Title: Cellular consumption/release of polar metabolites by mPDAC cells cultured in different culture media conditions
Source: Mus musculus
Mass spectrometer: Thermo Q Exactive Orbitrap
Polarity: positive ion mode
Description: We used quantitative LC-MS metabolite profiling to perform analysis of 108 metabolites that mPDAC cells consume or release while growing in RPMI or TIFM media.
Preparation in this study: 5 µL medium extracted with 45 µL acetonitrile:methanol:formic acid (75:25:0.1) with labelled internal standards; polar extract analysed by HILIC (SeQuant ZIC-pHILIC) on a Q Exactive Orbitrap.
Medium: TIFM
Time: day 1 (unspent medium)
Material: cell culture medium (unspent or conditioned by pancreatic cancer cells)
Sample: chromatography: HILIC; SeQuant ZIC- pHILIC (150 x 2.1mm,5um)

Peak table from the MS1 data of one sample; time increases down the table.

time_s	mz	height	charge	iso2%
301	144.928	7.1e4	-	-
301	334.311	5.3e4	-	-
303	526.433	1.4e5	-	-
304	114.060	6.2e5	-	-
304	164.067	1.2e5	-	-
304	246.243	1.1e5	-	-
304	159.557	1.1e5	-	-
305	114.077	6.9e5	-	-
305	237.197	5.0e5	-	-
305	114.052	4.7e5	-	-
305	647.459	1.7e5	-	-
305	553.843	1.5e5	-	-
305	92.482	1.1e5	-	-
305	350.420	1.1e5	-	-
305	104.427	9.7e4	-	-
306	114.084	7.0e5	-	-
306	114.056	5.6e5	-	-
306	114.047	3.9e5	-	-
306	159.494	3.1e5	-	-
306	106.087	2.7e5	-	-
306	158.112	2.1e5	-	-
306	154.045	2.0e5	-	-
306	168.124	1.3e5	-	-
306	144.157	1.1e5	-	-
306	115.618	1.1e5	-	-
306	504.344	1.1e5	-	-
306	229.139	1.0e5	-	-
306	506.439	9.4e4	-	-
306	94.785	8.8e4	-	-
306	205.905	7.5e4	-	-
307	451.402	8.2e5	-	-
307	183.116	2.8e5	-	-
307	865.324	1.9e5	-	-
307	523.467	1.7e5	-	-
307	423.998	1.6e5	-	-
307	290.270	1.5e5	-	-
307	216.327	1.3e5	-	-
307	188.456	1.2e5	-	-
307	586.856	1.2e5	-	-
307	208.128	1.2e5	-	-
307	224.277	1.2e5	-	-
307	111.163	1.1e5	-	-
307	264.963	1.1e5	-	-
307	88.810	1.0e5	-	-
307	197.555	1.0e5	-	-
307	152.023	9.7e4	-	-
307	108.151	9.7e4	-	-
307	469.816	9.6e4	-	-
307	74.213	9.5e4	-	-
307	107.608	9.3e4	-	-
307	99.431	9.2e4	-	-
307	350.327	9.0e4	-	-
307	78.099	8.9e4	-	-
307	74.540	8.9e4	-	-
307	73.917	8.8e4	-	-
307	74.852	8.2e4	-	-
309	155.093	8.6e5	-	-
309	139.067	4.4e5	-	-
309	231.142	3.8e5	-	-
309	159.498	3.3e5	-	-
309	249.108	2.6e5	-	-
309	89.090	2.4e5	-	-
309	177.075	2.2e5	-	-
309	528.272	2.1e5	-	-
309	342.208	2.1e5	-	-
309	159.438	1.8e5	-	-
309	499.387	1.7e5	-	-
309	350.415	1.4e5	-	-
309	151.097	1.4e5	-	-
309	173.116	1.4e5	-	-
309	287.219	1.3e5	-	-
309	250.888	1.3e5	-	-
309	753.797	1.3e5	-	-
309	271.361	1.3e5	-	-
309	320.607	1.2e5	-	-
309	99.043	1.2e5	-	-
309	188.445	1.2e5	-	-
309	271.376	1.2e5	-	-
309	89.217	1.2e5	-	-
309	139.018	1.1e5	-	-
309	245.196	1.1e5	-	-
309	184.731	1.1e5	-	-
309	152.945	1.1e5	-	-
309	168.776	1.1e5	-	-
309	784.873	1.1e5	-	-
309	133.073	1.1e5	-	-
309	165.626	1.0e5	-	-
309	192.272	1.0e5	-	-
309	85.261	1.0e5	-	-
309	160.578	9.8e4	-	-
309	211.764	9.5e4	-	-
309	408.369	9.5e4	-	-
309	201.160	9.3e4	-	-
309	86.420	9.2e4	-	-
309	149.337	9.2e4	-	-
309	312.402	9.2e4	-	-
309	98.002	9.1e4	-	-
309	73.611	8.3e4	-	-
309	94.340	8.0e4	-	-
309	82.647	7.9e4	-	-
